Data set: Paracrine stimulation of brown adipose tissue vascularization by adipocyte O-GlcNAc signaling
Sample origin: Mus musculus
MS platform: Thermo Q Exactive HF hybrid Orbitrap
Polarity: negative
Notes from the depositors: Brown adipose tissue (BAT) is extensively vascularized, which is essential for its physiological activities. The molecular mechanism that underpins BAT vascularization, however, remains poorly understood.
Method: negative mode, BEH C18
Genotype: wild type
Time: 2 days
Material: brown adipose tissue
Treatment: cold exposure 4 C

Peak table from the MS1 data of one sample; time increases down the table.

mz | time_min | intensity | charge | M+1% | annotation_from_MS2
289.0674 | 0.69 | 7.8e5 | 1 | 10 |
214.0235 | 0.69 | 7.6e5 | - | - |
662.1574 | 0.69 | 6.5e5 | - | - |
101.0244 | 0.69 | 6.3e5 | - | - |
171.0276 | 0.69 | 6.1e5 | - | - |
182.0435 | 0.69 | 6.0e5 | - | - |
166.0180 | 0.69 | 5.7e5 | - | - |
495.1002 | 0.69 | 5.3e5 | - | - |
209.0666 | 0.69 | 5.0e5 | - | - |
235.0083 | 0.69 | 4.6e5 | - | - |
266.0878 | 0.69 | 4.2e5 | - | - |
220.0825 | 0.69 | 4.2e5 | - | - |
384.0324 | 0.69 | 4.1e5 | - | - |
98.0070 | 0.69 | 4.0e5 | - | - |
112.0517 | 0.69 | 3.8e5 | - | - |
156.0279 | 0.69 | 3.7e5 | - | - |
267.0247 | 0.69 | 3.5e5 | - | - |
306.0763 | 0.69 | 3.2e5 | - | - |
193.0353 | 0.69 | 3.2e5 | - | - |
112.9857 | 0.70 | 3.0e7 | - | - |
116.0717 | 0.70 | 6.3e6 | 1 | 5 |
135.0313 | 0.70 | 5.8e6 | 1 | 5 | C5H3N4O-
191.9948 | 0.70 | 2.4e6 | 1 | 3 | C2H7NO3S [M-H+HCOONa]-
267.0732 | 0.70 | 2.4e6 | 1 | 9 |
184.0591 | 0.70 | 2.2e6 | 1 | 5 |
111.0200 | 0.70 | 1.4e6 | - | - |
102.9568 | 0.70 | 9.2e5 | - | - |
186.0384 | 0.70 | 6.9e5 | - | - |
157.0119 | 0.70 | 6.3e5 | - | - |
164.9571 | 0.70 | 6.1e5 | - | - |
222.0495 | 0.70 | 4.9e5 | - | - |
200.0330 | 0.70 | 3.2e5 | - | - |
151.0262 | 0.71 | 6.3e6 | 1 | 5 |
180.0667 | 0.71 | 1.8e6 | 1 | 9 |
145.0983 | 0.71 | 1.8e6 | 1 | 6 |
207.9687 | 0.71 | 5.2e5 | - | - |
248.0538 | 0.71 | 4.6e5 | - | - |
203.0186 | 0.71 | 4.6e5 | - | - |
172.0228 | 0.71 | 4.4e5 | - | - |
128.9596 | 0.72 | 1.0e7 | - | - |
213.0856 | 0.72 | 1.1e6 | 1 | 7 |
316.9478 | 0.73 | 1.3e6 | 1 | 6 |
400.9091 | 0.73 | 7.1e5 | 1 | 8 |
468.8962 | 0.73 | 3.5e5 | - | - |
112.9857 | 0.74 | 4.5e7 | 1 | 2 |
248.9602 | 0.74 | 6.2e6 | 1 | 4 |
264.9341 | 0.74 | 5.5e6 | 1 | 4 |
180.9731 | 0.74 | 5.1e6 | 1 | 3 | C3HF3NaO4-
416.8830 | 0.74 | 9.7e5 | 1 | 7 |
216.0311 | 0.74 | 7.7e5 | 1 | 5 |
500.8438 | 0.74 | 6.9e5 | 1 | 8 |
484.8700 | 0.74 | 6.6e5 | 1 | 8 |
568.8321 | 0.74 | 3.8e5 | - | - |
280.9081 | 0.75 | 2.4e6 | 1 | 4 |
332.9218 | 0.75 | 2.3e6 | 1 | 5 |
348.8957 | 0.75 | 2.2e6 | 1 | 4 |
196.9470 | 0.75 | 2.0e6 | 1 | 4 |
148.0439 | 0.75 | 1.0e6 | 1 | 5 |
364.8696 | 0.75 | 9.3e5 | 1 | 6 |
330.0781 | 0.75 | 8.2e5 | 1 | 8 |
432.8569 | 0.75 | 7.5e5 | 1 | 8 |
296.8820 | 0.75 | 5.1e5 | - | - |
516.8176 | 0.75 | 4.1e5 | 1 | 9 |
584.8059 | 0.75 | 3.9e5 | 1 | 9 |
229.0594 | 0.75 | 3.3e5 | - | - |
128.9596 | 0.76 | 1.1e7 | 1 | 2 |
212.9209 | 0.76 | 3.2e5 | - | - |
218.1033 | 0.77 | 9.0e5 | - | - |
241.0917 | 0.77 | 6.8e5 | 1 | 8 |
112.9857 | 0.78 | 2.8e7 | - | - |
128.9597 | 0.81 | 4.8e6 | - | - |
173.1044 | 0.81 | 2.4e6 | 1 | 6 | C6H14N4O2 [M-H]-
194.1034 | 0.81 | 5.8e5 | - | - |
131.0826 | 0.82 | 5.6e5 | 1 | 5 |
173.1044 | 0.84 | 2.3e6 | - | - | C6H14N4O2 [M-H]-
116.0717 | 0.84 | 7.8e5 | - | - |
112.9857 | 0.85 | 5.3e6 | - | - |
112.9857 | 0.86 | 4.0e6 | - | - |
111.0201 | 0.88 | 5.4e5 | 1 | 4 |
89.0244 | 0.89 | 9.4e5 | - | - |
111.0201 | 0.91 | 5.5e5 | - | - |
151.0262 | 0.92 | 7.4e6 | - | - |
89.0244 | 0.92 | 8.5e5 | - | - |
112.9857 | 0.94 | 1.3e6 | - | - |
75.0087 | 0.94 | 3.3e5 | 1 | 3 |
148.0440 | 0.97 | 1.0e6 | 1 | 5 |
151.0262 | 0.98 | 8.6e6 | - | - |
135.0313 | 0.98 | 3.0e6 | - | - | C5H3N4O-
151.0262 | 1.02 | 2.2e7 | - | - |
242.0781 | 1.02 | 5.0e5 | 1 | 9 |
180.0667 | 1.03 | 4.3e6 | - | - | Tyrosine, C9H11NO3 [M-H]-
130.0874 | 1.03 | 1.8e6 | - | - |
135.0314 | 1.04 | 7.7e6 | 1 | 5 |
210.0441 | 1.04 | 4.7e5 | 1 | 5 | C6H12NO5S-
151.0262 | 1.06 | 2.2e7 | 1 | 6 |
130.0874 | 1.06 | 2.0e6 | - | - |
89.0244 | 1.10 | 7.1e5 | - | - |
133.1062 | 1.13 | 1.3e6 | - | - |
130.0874 | 1.15 | 6.9e6 | 1 | 6 |
133.1062 | 1.15 | 1.3e6 | 1 | 0 |
243.0620 | 1.16 | 5.9e6 | 1 | 10 |
279.0387 | 1.16 | 3.1e6 | 1 | 9 |
306.0578 | 1.16 | 2.3e6 | 1 | 9 |
289.0675 | 1.16 | 8.5e5 | 1 | 9 |
89.0244 | 1.19 | 6.7e5 | - | - |
151.0262 | 1.21 | 8.2e5 | - | - | C5H3N4O2-
130.0874 | 1.23 | 5.4e6 | - | - |
218.1033 | 1.25 | 1.6e6 | 1 | 9 | pantothenic acid, C9H17NO5 [M-H]-
267.0732 | 1.26 | 6.0e5 | - | - |
89.0244 | 1.42 | 5.7e5 | - | - |
130.0874 | 1.48 | 5.6e5 | - | - |
75.0087 | 1.53 | 3.3e5 | - | - |
267.0732 | 1.55 | 7.1e5 | - | - |
89.0244 | 1.56 | 5.4e5 | - | - | C3H5O3-
130.0874 | 1.62 | 5.0e5 | - | - |
267.0732 | 1.65 | 1.0e6 | - | - |
89.0244 | 1.66 | 5.3e5 | - | - |
75.0087 | 1.66 | 3.3e5 | - | - |
89.0244 | 1.78 | 5.3e5 | - | - |
75.0087 | 1.80 | 3.2e5 | - | - |
267.0732 | 1.81 | 3.0e6 | 1 | 11 |
330.0691 | 1.81 | 3.3e5 | 1 | 11 |
174.9561 | 1.94 | 3.9e5 | - | - |
89.0243 | 1.95 | 4.4e5 | - | - |
89.0244 | 1.98 | 5.0e5 | - | - |
89.0244 | 2.00 | 5.0e5 | - | - |
89.0244 | 2.07 | 4.6e5 | - | - |
75.0087 | 2.13 | 3.3e5 | - | - |
89.0244 | 2.25 | 5.1e5 | - | - |
89.0244 | 2.36 | 5.4e5 | - | - |
164.0718 | 2.44 | 8.5e6 | 1 | 0 | C9H11NO2 [M-H]-
173.1019 | 2.44 | 4.0e6 | 1 | 0 |
165.0751 | 2.44 | 8.2e5 | 1 | 4 |
172.0986 | 2.44 | 3.2e5 | - | - |
89.0244 | 2.45 | 5.6e5 | - | - |
146.9661 | 2.46 | 4.7e5 | - | - |
89.0244 | 2.49 | 5.1e5 | - | - |
283.0682 | 2.51 | 3.5e5 | 1 | 9 |
89.0244 | 2.60 | 4.9e5 | - | - |
174.9561 | 2.62 | 4.8e5 | - | - |
89.0244 | 2.63 | 5.3e5 | - | - |
89.0244 | 2.72 | 5.3e5 | - | - |
495.1011 | 2.73 | 5.3e5 | 2 | 33 |
89.0244 | 2.85 | 5.3e5 | - | - |
326.1245 | 2.86 | 6.7e5 | 1 | 15 |
164.0718 | 2.86 | 3.5e5 | 1 | 10 | C9H11NO2 [M-H]-
89.0244 | 2.90 | 4.9e5 | - | - |
89.0244 | 2.94 | 5.3e5 | - | - |
209.9899 | 2.94 | 3.5e5 | 1 | 5 | C5H8NO4S2-
208.1139 | 2.97 | 9.9e6 | 1 | 12 |
207.1077 | 2.98 | 6.8e5 | 1 | 8 |
231.0443 | 2.98 | 3.7e5 | 1 | 9 | C8H11N2O4S-
89.0244 | 2.99 | 6.1e5 | - | - |
203.0827 | 3.01 | 4.4e6 | 1 | 12 | Tryptophan, C11H12N2O2 [M-H]-
146.9661 | 3.02 | 6.7e5 | - | - |
89.0244 | 3.07 | 5.1e5 | - | - |
89.0244 | 3.09 | 4.7e5 | - | - |
89.0244 | 3.11 | 5.0e5 | - | - |
89.0244 | 3.19 | 4.9e5 | - | - |
89.0244 | 3.30 | 5.2e5 | - | - |
146.9661 | 3.37 | 4.8e5 | - | - |
89.0244 | 3.41 | 5.3e5 | - | - |
174.9561 | 3.41 | 4.9e5 | - | - |
146.9661 | 3.48 | 4.9e5 | - | - |
89.0244 | 3.54 | 5.2e5 | - | - |
784.1537 | 3.60 | 2.5e6 | 1 | 28 |
713.1726 | 3.60 | 6.4e5 | 1 | 23 |
89.0244 | 3.60 | 5.6e5 | - | - |
174.9561 | 3.69 | 4.5e5 | - | - |
174.9561 | 3.72 | 4.9e5 | - | - |
146.9661 | 3.73 | 5.7e5 | - | - |
146.9661 | 3.83 | 6.0e5 | - | - |
146.9661 | 3.87 | 5.5e5 | - | - |
89.0244 | 3.89 | 5.4e5 | - | - |
146.9661 | 3.98 | 5.9e5 | - | - |
89.0244 | 4.01 | 5.0e5 | - | - |
89.0244 | 4.10 | 5.4e5 | - | - |
172.0980 | 4.11 | 3.8e5 | 1 | 1 |
89.0244 | 4.14 | 5.2e5 | - | - |
168.9894 | 4.16 | 6.5e5 | - | - |
168.9895 | 4.19 | 9.1e5 | 1 | 3 |
89.0244 | 4.19 | 5.5e5 | - | - |
212.9792 | 4.19 | 3.7e5 | 1 | 4 | C4HF7O2 [M-H]-
146.9661 | 4.20 | 7.0e5 | - | - |
174.9561 | 4.20 | 4.9e5 | - | - |
89.0244 | 4.21 | 5.1e5 | - | - |
146.9661 | 4.31 | 6.8e5 | - | - |
146.9661 | 4.37 | 6.8e5 | - | - |
89.0244 | 4.39 | 5.3e5 | - | - |
174.9561 | 4.48 | 5.1e5 | - | - |
89.0244 | 4.50 | 5.3e5 | - | - |
146.9660 | 4.52 | 7.0e5 | - | - |
146.9661 | 4.57 | 7.0e5 | - | - |
89.0244 | 4.57 | 5.3e5 | - | - |
89.0244 | 4.61 | 5.2e5 | - | - |
146.9660 | 4.66 | 7.5e5 | - | - |
174.9561 | 4.69 | 4.9e5 | - | - |
89.0244 | 4.87 | 5.5e5 | - | - |
89.0244 | 4.91 | 5.5e5 | - | - |
146.9660 | 4.97 | 7.8e5 | - | - |
89.0244 | 5.05 | 5.5e5 | - | - |
146.9660 | 5.17 | 7.7e5 | - | - |
89.0244 | 5.17 | 5.4e5 | - | - |
89.0244 | 5.23 | 5.5e5 | - | - |
146.9660 | 5.24 | 7.7e5 | - | - |
112.9857 | 5.38 | 3.2e5 | - | - | C2F3O2-
146.9661 | 5.39 | 8.1e5 | - | - |
89.0244 | 5.47 | 5.5e5 | - | - |
89.0244 | 5.54 | 5.3e5 | - | - |
89.0244 | 5.60 | 5.6e5 | - | - |
146.9661 | 5.61 | 8.6e5 | - | - |
146.9660 | 5.66 | 8.6e5 | - | - |
112.9857 | 5.67 | 3.7e5 | - | - | C2F3O2-
89.0244 | 5.75 | 5.7e5 | - | - |
146.9661 | 5.77 | 8.7e5 | - | - |
89.0244 | 5.77 | 5.8e5 | - | - |
89.0244 | 5.93 | 5.5e5 | - | - |
112.9857 | 5.94 | 4.1e5 | - | - |
112.9857 | 5.98 | 4.1e5 | - | - |
112.9857 | 6.06 | 4.2e5 | - | - |
146.9661 | 6.07 | 8.8e5 | - | - |
89.0244 | 6.08 | 5.4e5 | - | - |
89.0244 | 6.12 | 5.6e5 | - | - |
89.0244 | 6.22 | 5.6e5 | - | - |
89.0244 | 6.25 | 5.7e5 | - | - |
112.9857 | 6.26 | 4.6e5 | - | - |
221.0818 | 6.30 | 1.3e6 | 1 | 12 | C12H13O4-
89.0244 | 6.31 | 5.6e5 | - | - |
112.9857 | 6.40 | 4.5e5 | - | - |
146.9661 | 6.43 | 8.1e5 | - | - |
112.9857 | 6.51 | 4.8e5 | - | - |
327.1271 | 6.53 | 3.5e5 | 1 | 16 | C16H23O5S-
242.1760 | 6.56 | 1.1e6 | 1 | 14 | C13H24NO3-
112.9857 | 6.59 | 5.0e5 | - | - |
232.0436 | 6.64 | 8.3e5 | 1 | 12 |
112.9857 | 6.80 | 5.3e5 | - | - |
89.0244 | 6.85 | 5.4e5 | - | - |
89.0244 | 6.88 | 5.8e5 | - | - |
112.9857 | 6.89 | 5.4e5 | - | - |
89.0244 | 6.93 | 5.2e5 | - | - |
89.0244 | 6.96 | 5.9e5 | - | - |
112.9857 | 6.96 | 5.6e5 | - | - |
187.1340 | 6.97 | 1.5e6 | 1 | 11 | C10H19O3-
329.2333 | 7.01 | 4.5e5 | 1 | 20 |
341.1428 | 7.02 | 3.7e5 | 1 | 17 |
329.2333 | 7.11 | 5.1e5 | 1 | 16 |
89.0244 | 7.12 | 5.7e5 | - | - |
146.9661 | 7.13 | 8.4e5 | - | - |
112.9857 | 7.23 | 5.8e5 | - | - |
89.0244 | 7.24 | 5.8e5 | - | - |
146.9661 | 7.25 | 8.5e5 | - | - |
112.9857 | 7.28 | 6.2e5 | - | - |
305.0818 | 7.30 | 8.4e5 | 1 | 19 |
89.0244 | 7.32 | 5.7e5 | - | - |
293.1756 | 7.35 | 5.3e6 | 1 | 18 |
236.1053 | 7.35 | 5.0e5 | 1 | 11 |
221.1546 | 7.35 | 3.2e5 | 1 | 14 |
146.9661 | 7.41 | 8.4e5 | - | - |
338.1973 | 7.60 | 1.4e6 | 1 | 19 |
328.1685 | 7.60 | 3.7e5 | 1 | 18 |
431.1712 | 7.61 | 2.0e6 | 1 | 23 |
421.1425 | 7.61 | 8.4e5 | 1 | 23 |
112.9857 | 7.61 | 6.9e5 | - | - | C2F3O2-
165.0194 | 7.61 | 5.9e5 | 1 | 8 |
213.1496 | 7.64 | 7.7e5 | 1 | 13 | C12H21O3-
213.1496 | 7.71 | 8.8e5 | 1 | 13 | C12H21O3-
353.2334 | 7.72 | 7.3e5 | 1 | 20 |
89.0244 | 7.85 | 5.0e5 | - | - |
112.9857 | 7.97 | 7.0e5 | - | - |
89.0244 | 7.98 | 5.0e5 | - | - | C3H5O3-
311.2227 | 8.01 | 1.7e6 | 1 | 18 |
89.0244 | 8.01 | 5.0e5 | - | - | C3H5O3-
215.1651 | 8.13 | 2.2e6 | 1 | 13 |
309.2071 | 8.14 | 8.1e5 | 1 | 17 | C18H29O4-
269.1309 | 8.14 | 5.4e5 | 1 | 15 |
89.0244 | 8.17 | 5.5e5 | - | - |
327.2177 | 8.17 | 4.2e5 | 1 | 17 |
112.9857 | 8.17 | 8.6e5 | - | - |
459.2023 | 8.17 | 5.4e5 | 1 | 24 |
449.1736 | 8.17 | 4.8e5 | 1 | 25 |
239.1651 | 8.19 | 4.1e6 | 1 | 15 |
313.2383 | 8.27 | 2.8e6 | 1 | 18 | FA 18:1;O2, C18H34O4 [M-H]-
89.0244 | 8.29 | 5.1e5 | - | - |
397.1081 | 8.29 | 3.3e5 | 1 | 24 | C25H17O5-
112.9857 | 8.30 | 7.2e5 | - | - |
253.1807 | 8.37 | 1.3e6 | 1 | 15 | C15H25O3-
313.2384 | 8.38 | 6.8e5 | 1 | 17 | FA 18:1;O2, C18H34O4 [M-H]-
310.2387 | 8.43 | 1.7e6 | 1 | 18 |
112.9857 | 8.44 | 9.6e5 | - | - |
89.0244 | 8.44 | 5.7e5 | - | - |
263.1650 | 8.45 | 2.3e6 | 1 | 17 | C16H23O3-
269.2119 | 8.48 | 4.2e5 | 1 | 17 | C16H29O3-
241.1808 | 8.51 | 8.3e5 | 1 | 15 |
112.9857 | 8.58 | 7.7e5 | - | - |
293.2120 | 8.59 | 5.0e5 | 1 | 18 | C18H29O3-
233.1546 | 8.59 | 3.9e5 | 1 | 16 |
295.2276 | 8.59 | 4.4e5 | - | - |
311.2227 | 8.60 | 4.2e5 | 1 | 16 | C18H31O4-
89.0244 | 8.62 | 5.1e5 | - | - |
241.1808 | 8.64 | 3.7e6 | 1 | 15 | C14H25O3-
309.1682 | 8.64 | 3.6e5 | 1 | 17 | C15H26NaO5-
112.9857 | 8.67 | 8.5e5 | - | - |
269.2120 | 8.72 | 4.0e5 | 1 | 17 |
315.2540 | 8.73 | 5.6e5 | 1 | 18 | 9,10-Dihydroxystearic acid, C18H36O4 [M-H]-
317.2121 | 8.75 | 3.4e6 | 1 | 21 |
293.2120 | 8.75 | 5.1e5 | - | - | C18H29O3-
271.2276 | 8.75 | 4.7e5 | 1 | 17 |
112.9857 | 8.81 | 8.2e5 | - | - |
267.1963 | 8.84 | 3.8e6 | 1 | 17 |
335.1839 | 8.84 | 3.2e5 | 1 | 16 |
265.1477 | 8.85 | 2.8e6 | 1 | 13 |
295.2277 | 8.86 | 1.0e7 | 1 | 19 | C18H31O3-
271.2276 | 8.86 | 3.2e6 | 1 | 17 | C16H31O3-
277.1807 | 8.86 | 2.3e6 | 1 | 16 | C17H25O3-
293.2122 | 8.86 | 2.3e6 | 1 | 18 |
89.0244 | 8.86 | 5.7e5 | - | - |
363.2152 | 8.86 | 4.4e5 | 1 | 21 | C19H32NaO5-
311.2226 | 8.87 | 7.3e5 | 1 | 17 | C18H31O4-
297.1527 | 8.88 | 1.2e7 | 1 | 17 | C16H25O3S-
365.1404 | 8.88 | 8.2e5 | 1 | 16 | C17H26NaO5S-
382.1304 | 8.88 | 4.1e5 | 1 | 18 |
221.1546 | 8.93 | 1.1e6 | 1 | 14 | C14H21O2-
243.1963 | 8.94 | 3.1e6 | 1 | 15 |
342.2650 | 8.95 | 4.5e5 | 1 | 18 |
332.2361 | 8.95 | 3.6e5 | 1 | 18 |
112.9857 | 8.97 | 8.7e5 | - | - |
311.2227 | 8.97 | 3.7e5 | 1 | 17 |
343.2279 | 9.00 | 1.1e6 | 1 | 21 |
250.1447 | 9.01 | 3.7e5 | 1 | 13 |
297.2434 | 9.02 | 1.8e6 | 1 | 18 |
271.2276 | 9.03 | 8.7e5 | 1 | 17 | C16H31O3-
223.1703 | 9.03 | 3.6e5 | 1 | 13 |
319.2277 | 9.04 | 8.2e6 | 1 | 22 |
387.2153 | 9.04 | 6.6e5 | 1 | 19 | C21H32NaO5-
89.0244 | 9.04 | 5.5e5 | - | - | C3H5O3-
293.2121 | 9.06 | 3.3e5 | 1 | 17 |
309.1741 | 9.09 | 4.4e5 | 1 | 14 |
112.9857 | 9.10 | 8.1e5 | - | - |
617.2748 | 9.10 | 4.1e5 | 1 | 32 | LPI 20:5, C29H47O12P [M-H]-
89.0244 | 9.13 | 5.5e5 | - | - | C3H5O3-
311.1684 | 9.15 | 2.7e7 | 1 | 18 | C17H27O3S-
379.1562 | 9.15 | 1.6e6 | 1 | 17 | C18H28NaO5S-
396.1462 | 9.15 | 7.2e5 | 1 | 15 |
447.1432 | 9.15 | 3.9e5 | 1 | 21 |
645.3274 | 9.15 | 3.9e5 | 1 | 34 |
321.2433 | 9.18 | 6.3e5 | 1 | 19 | C20H33O3-
269.2120 | 9.19 | 5.1e6 | 1 | 17 |
617.2751 | 9.19 | 2.5e6 | 1 | 26 | LPI 20:5, C29H47O12P [M-H]-
112.9857 | 9.20 | 7.3e5 | - | - |
112.9857 | 9.26 | 8.9e5 | 1 | 2 |
271.2276 | 9.26 | 6.8e5 | 1 | 15 |
421.2266 | 9.28 | 1.4e6 | 1 | 20 |
299.2591 | 9.31 | 6.5e5 | 1 | 16 |
89.0244 | 9.31 | 5.5e5 | - | - |
512.2988 | 9.31 | 3.6e5 | 1 | 24 | LPC 14:0, C22H46NO7P [M+HCOO]-
249.1858 | 9.32 | 6.0e5 | 1 | 15 |
481.2570 | 9.34 | 1.2e6 | 1 | 21 | LPG 16:1, C22H43O9P [M-H]-
225.1859 | 9.34 | 8.6e5 | 1 | 15 |
619.2907 | 9.35 | 9.6e6 | 1 | 29 | LPI 20:4, C29H49O12P [M-H]-
297.2433 | 9.35 | 7.8e5 | 1 | 20 |
295.2277 | 9.36 | 1.9e7 | 1 | 20 |
595.2891 | 9.36 | 1.9e6 | 1 | 26 | LPI 18:2, C27H49O12P [M-H]-
363.2152 | 9.36 | 5.4e5 | 1 | 21 | C19H32NaO5-
591.4632 | 9.36 | 4.1e5 | 1 | 38 |
347.1715 | 9.37 | 1.1e6 | 1 | 11 |
568.2684 | 9.37 | 3.7e5 | 1 | 31 |
498.2622 | 9.38 | 5.5e5 | 1 | 23 | LPE 20:5, C25H42NO7P [M-H]-
325.1842 | 9.39 | 2.8e7 | 1 | 19 | C18H29O3S-
507.2725 | 9.40 | 5.8e6 | 1 | 23 |
293.1792 | 9.40 | 1.7e6 | 1 | 13 |
393.1717 | 9.40 | 9.8e5 | 1 | 20 |
319.2280 | 9.42 | 7.7e5 | 1 | 22 |
121.0296 | 9.42 | 4.0e5 | - | - |
299.2591 | 9.43 | 3.2e6 | 1 | 17 |
386.2372 | 9.43 | 1.9e6 | 1 | 18 |
643.2901 | 9.43 | 5.0e5 | 1 | 37 |
619.2905 | 9.44 | 3.8e7 | 1 | 32 | LPI 20:4, C29H49O12P [M-H]-
512.2991 | 9.44 | 2.5e6 | 1 | 23 | LPC 14:0, C22H46NO7P [M+HCOO]-
538.3144 | 9.44 | 8.8e5 | 1 | 26 |
687.2788 | 9.44 | 4.3e5 | 1 | 31 |
154.8244 | 9.44 | 3.9e5 | - | - |
568.2689 | 9.45 | 2.8e6 | 1 | 28 |
586.3156 | 9.45 | 9.7e5 | 1 | 30 | LPC 20:5, C28H48NO7P [M+HCOO]-
595.2894 | 9.46 | 7.6e6 | 1 | 27 | LPI 18:2, C27H49O12P [M-H]-
544.2674 | 9.46 | 1.0e6 | 1 | 26 | C26H43NO9P-
424.2470 | 9.46 | 4.1e5 | 1 | 22 |
498.2626 | 9.47 | 3.2e6 | 1 | 24 | LPE 20:5, C25H42NO7P [M-H]-
555.2737 | 9.47 | 1.6e6 | 1 | 28 | LPG 22:6, C28H45O9P [M-H]-
450.2626 | 9.47 | 9.0e5 | 1 | 22 |
562.3156 | 9.47 | 7.5e5 | 1 | 27 | LPC 18:3, C26H48NO7P [M+HCOO]-
520.2677 | 9.48 | 1.5e6 | 1 | 24 | C24H43NO9P-
531.2721 | 9.48 | 6.5e5 | 1 | 30 | LPG 20:4, C26H45O9P [M-H]-
612.3171 | 9.48 | 3.3e5 | 1 | 28 |
474.2624 | 9.49 | 6.0e5 | 1 | 23 | LPE 18:3, C23H42NO7P [M-H]-
507.2723 | 9.50 | 1.7e7 | 1 | 27 |
275.2014 | 9.50 | 3.5e6 | 1 | 18 |
575.2606 | 9.50 | 3.7e5 | 1 | 28 |
621.3061 | 9.52 | 6.9e5 | 1 | 32 | LPI 20:3, C29H51O12P [M-H]-
271.2276 | 9.53 | 5.7e6 | 1 | 16 | C16H31O3-
89.0244 | 9.53 | 5.4e5 | - | - |
